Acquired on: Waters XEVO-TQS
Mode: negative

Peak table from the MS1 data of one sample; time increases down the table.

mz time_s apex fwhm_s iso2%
118.753 747 5.5e6 113 -
339.045 747 4.8e6 55 -
339.173 747 4.0e6 119 -
204.863 747 3.7e6 45 -
118.561 747 3.6e6 69 -
338.661 747 3.0e6 50 -
176.758 747 2.7e6 87 -
425.144 747 2.6e6 34 -
198.909 747 2.5e6 66 -
632.156 747 2.5e6 24 -
180.919 747 1.7e6 24 -
77.137 749 6.7e6 95 -
94.488 749 6.3e6 132 -
420.983 749 3.9e6 50 -
311.133 749 3.7e6 95 -
420.855 749 3.5e6 111 -
498.823 749 3.2e6 92 -
135.783 749 3.0e6 158 -
632.476 749 2.7e6 18 -
398.707 749 2.4e6 45 -
311.454 749 2.2e6 24 -
172.788 752 8.5e6 87 -
172.980 752 7.8e6 119 -
154.798 752 5.7e6 132 -
154.926 752 5.5e6 63 -
196.796 752 4.4e6 58 -
173.300 752 3.9e6 32 -
339.237 752 3.5e6 92 -
283.926 752 3.3e6 113 -
199.165 752 2.6e6 34 -
284.502 752 2.5e6 84 -
280.981 752 2.4e6 18 -
280.725 752 2.1e6 26 -
172.916 755 6.9e6 145 -
197.180 755 4.0e6 61 -
176.630 755 3.7e6 24 -
311.005 755 3.6e6 150 -
135.527 755 2.8e6 92 -
293.017 755 2.7e6 82 -
420.727 755 2.7e6 124 -
220.996 755 2.4e6 95 -
256.783 755 2.2e6 53 -
256.590 755 2.1e6 29 -
352.808 755 1.9e6 37 -
172.532 757 6.9e6 40 -
118.881 757 6.0e6 108 -
197.116 757 4.9e6 90 -
264.721 757 3.2e6 119 -
199.037 757 3.2e6 40 -
155.246 757 2.7e6 69 -
177.014 757 2.6e6 71 -
198.973 757 2.4e6 66 -
179.767 757 2.4e6 18 -
95.064 760 1.2e7 134 -
196.668 760 4.3e6 126 -
264.977 760 4.0e6 113 -
311.198 760 3.4e6 140 -
276.820 760 2.8e6 34 -
293.209 760 2.7e6 61 -
498.439 760 2.4e6 58 -
198.717 760 2.4e6 24 -
220.548 760 2.2e6 21 -
197.052 763 5.0e6 79 -
324.705 763 3.3e6 140 -
265.297 763 2.9e6 53 -
255.822 763 2.8e6 269 -
420.919 763 2.7e6 150 -
199.101 763 2.0e6 29 -
173.044 765 6.6e6 140 -
135.719 765 4.9e6 63 -
154.606 765 4.9e6 79 -
179.959 765 3.5e6 71 -
324.769 765 3.2e6 124 -
498.887 765 3.2e6 42 -
176.694 765 2.3e6 76 -
264.593 765 2.3e6 119 -
252.749 765 2.2e6 50 -
324.577 765 2.1e6 26 -
222.788 765 1.6e6 16 -
172.724 768 8.3e6 95 -
255.630 768 5.1e6 187 -
156.911 768 5.0e6 90 -
479.555 768 3.1e6 42 -
154.414 768 2.8e6 74 -
176.886 768 2.6e6 69 -
232.775 768 2.5e6 69 -
421.880 768 1.9e6 37 -
242.058 768 1.8e6 21 -
632.220 768 1.7e6 26 -
325.089 771 4.7e6 95 -
197.244 771 4.0e6 84 -
338.917 771 3.5e6 103 -
156.527 771 2.8e6 105 -
338.661 771 2.8e6 53 -
197.308 771 2.6e6 45 -
232.967 771 2.5e6 47 -
399.283 771 2.3e6 32 -
269.138 771 1.9e6 26 -
173.236 773 5.2e6 63 -
156.655 773 4.4e6 58 -
157.231 773 3.8e6 171 -
292.889 773 3.0e6 145 -
284.438 773 2.7e6 63 -
241.034 773 2.5e6 45 -
256.975 776 3.1e6 40 -
338.981 776 3.0e6 32 -
256.847 776 3.0e6 29 -
176.630 776 3.0e6 18 -
267.154 776 2.5e6 26 -
240.842 776 2.2e6 26 -
449.597 776 2.0e6 16 -
200.509 776 1.9e6 24 -
175.093 778 3.1e6 66 -
232.903 778 2.9e6 55 -
241.162 778 2.8e6 37 -
265.361 778 2.5e6 45 -
268.818 778 2.1e6 26 -
198.781 778 2.1e6 16 -
477.635 781 3.9e6 24 -
421.304 781 2.5e6 53 -
177.078 781 2.5e6 97 -
180.279 781 2.4e6 34 -
252.813 781 2.3e6 29 -
451.646 781 2.2e6 13 -
498.375 781 2.0e6 34 -
220.868 784 2.8e6 26 -
398.963 784 2.5e6 61 -
179.575 784 2.5e6 71 -
266.833 784 2.2e6 21 -
281.045 784 2.1e6 24 -
325.409 786 2.8e6 158 -
141.353 786 2.3e6 40 -
256.655 789 3.2e6 61 -
421.176 789 3.2e6 119 -
338.853 789 2.7e6 82 -
280.789 789 2.2e6 29 -
256.718 792 2.9e6 108 -
420.919 792 2.2e6 18 -
336.676 792 1.6e6 26 -
284.054 794 3.3e6 50 -
196.540 794 3.0e6 61 -
353.192 794 2.2e6 29 -
498.311 794 1.8e6 29 -
499.015 797 2.9e6 42 -
292.633 797 2.6e6 26 -
336.804 797 2.2e6 24 -
268.754 797 2.2e6 24 -
146.603 797 1.9e6 16 -
147.115 800 3.3e6 29 -
147.051 800 3.1e6 11 -
117.217 800 2.6e6 37 -
116.576 800 2.5e6 24 -
253.261 800 2.4e6 24 -
296.858 800 2.4e6 61 -
253.133 800 2.3e6 53 -
292.697 800 2.2e6 21 -
256.526 802 3.8e6 121 -
236.553 802 2.2e6 21 -
177.078 802 1.9e6 13 -
198.717 802 1.6e6 29 -
452.606 802 1.4e6 21 -
498.823 805 2.6e6 18 -
240.970 805 2.5e6 55 -
199.101 805 1.8e6 26 -
452.862 807 2.3e6 18 -
292.889 807 1.7e6 16 -
156.975 810 4.5e6 26 -
174.517 810 3.5e6 55 -
254.542 810 3.5e6 174 -
398.579 810 3.1e6 16 -
264.721 810 3.1e6 29 -
324.641 810 2.8e6 34 -
236.425 810 2.6e6 21 -
196.604 810 2.5e6 32 -
280.917 810 2.1e6 18 -
399.219 810 2.1e6 42 -
576.148 810 1.9e6 29 -
180.023 813 3.6e6 182 -
632.540 813 3.2e6 42 -
177.142 813 3.1e6 61 -
284.438 813 3.0e6 50 -
399.283 813 2.9e6 21 -
311.198 813 2.9e6 16 -
398.707 813 2.6e6 47 -
479.491 813 2.6e6 87 -
240.906 813 2.4e6 32 -
264.977 813 2.4e6 18 -
339.045 813 2.1e6 24 -
374.509 813 1.6e6 42 -
236.489 815 3.1e6 24 -
284.310 815 2.4e6 53 -
576.596 815 2.3e6 18 -
337.188 815 1.8e6 13 -
398.835 815 1.7e6 29 -
136.168 818 3.1e6 137 -
193.019 818 2.4e6 26 -
338.725 818 2.3e6 58 -
62.347 818 2.3e6 29 -
233.031 818 2.1e6 18 -
398.643 818 2.0e6 34 -
576.468 818 1.9e6 21 -
237.257 821 3.6e6 42 -
176.758 821 2.2e6 53 -
220.804 821 2.2e6 21 -
147.051 821 2.0e6 11 -
398.771 823 3.3e6 26 -
193.083 823 2.7e6 34 -
420.855 823 2.6e6 40 -
498.503 823 2.6e6 47 -
451.582 823 2.6e6 32 -
296.922 823 1.8e6 26 -
218.051 826 3.8e6 40 -
196.860 826 3.8e6 45 -
237.065 826 3.6e6 76 -
253.069 826 2.2e6 42 -
180.343 826 2.0e6 16 -
292.825 826 1.9e6 34 -
311.070 829 2.2e6 21 -
252.813 831 3.0e6 55 -
498.567 831 2.8e6 79 -
420.919 831 2.2e6 16 -
203.006 831 2.0e6 26 -
238.729 831 2.0e6 16 -
339.237 831 1.3e6 21 -
200.445 834 3.1e6 34 -
299.226 834 2.7e6 29 -
292.889 834 2.6e6 29 -
192.827 834 1.8e6 16 -
147.115 836 3.2e6 37 -
252.685 836 2.4e6 26 -
399.027 836 2.1e6 13 -
632.284 836 1.8e6 29 -
256.847 839 3.5e6 37 -
498.311 839 2.4e6 21 -
498.439 839 2.3e6 37 -
420.727 839 2.2e6 26 -
421.304 839 1.9e6 21 -
136.104 842 2.7e6 63 -
264.977 842 2.0e6 18 -
421.240 844 3.4e6 18 -
236.809 844 3.3e6 95 -
176.694 844 3.0e6 29 -
155.246 844 2.6e6 18 -
155.182 844 2.5e6 16 -
499.143 844 2.1e6 21 -
380.911 844 2.1e6 50 -
237.321 844 2.0e6 26 -
479.427 847 2.6e6 53 -
256.718 847 2.5e6 40 -
374.765 847 2.4e6 26 -
236.553 847 2.4e6 34 -
498.375 847 2.3e6 47 -
315.039 847 1.9e6 18 -
197.052 847 1.8e6 16 -
216.322 850 2.6e6 26 -
218.243 850 2.4e6 13 -
201.790 850 2.2e6 24 -
240.842 850 2.0e6 13 -
338.981 852 2.4e6 63 -
256.783 852 2.2e6 53 -
284.246 855 3.2e6 42 -
201.854 855 3.1e6 26 -
218.179 855 2.8e6 37 -
116.576 855 2.7e6 37 -
236.489 855 2.5e6 18 -
62.347 855 2.2e6 26 -
352.808 855 2.0e6 69 -
179.639 855 2.0e6 37 -
374.445 855 1.9e6 34 -
324.769 858 2.8e6 37 -
114.976 858 2.3e6 18 -
202.942 858 2.0e6 53 -
202.750 858 1.9e6 18 -
201.406 860 2.9e6 16 -
220.868 860 2.5e6 37 -
253.197 860 2.2e6 29 -
169.075 860 2.0e6 21 -
135.655 860 2.0e6 29 -
246.860 860 1.8e6 18 -
296.730 860 1.5e6 16 -
353.000 863 3.0e6 18 -
374.701 863 2.5e6 50 -
157.167 863 2.4e6 24 -
292.697 863 1.8e6 24 -
420.919 865 2.4e6 24 -
310.749 865 2.1e6 18 -
257.039 865 2.0e6 16 -
220.164 865 1.9e6 37 -
135.719 865 1.5e6 18 -
135.847 868 3.4e6 58 -
180.343 868 3.2e6 26 -
151.405 868 2.3e6 40 -
175.285 868 2.3e6 18 -
499.015 871 2.2e6 47 -
324.961 873 2.3e6 16 -
193.083 873 2.2e6 24 -
397.170 873 1.7e6 13 -
197.244 873 1.5e6 11 -
170.740 876 2.0e6 29 -
632.604 876 1.7e6 18 -
264.977 879 2.9e6 21 -
76.881 879 2.7e6 18 -
451.582 879 2.6e6 40 -
171.060 879 2.4e6 26 -
499.079 881 2.9e6 76 -
256.655 881 2.2e6 50 -
269.202 886 2.3e6 13 -
170.676 886 2.1e6 16 -
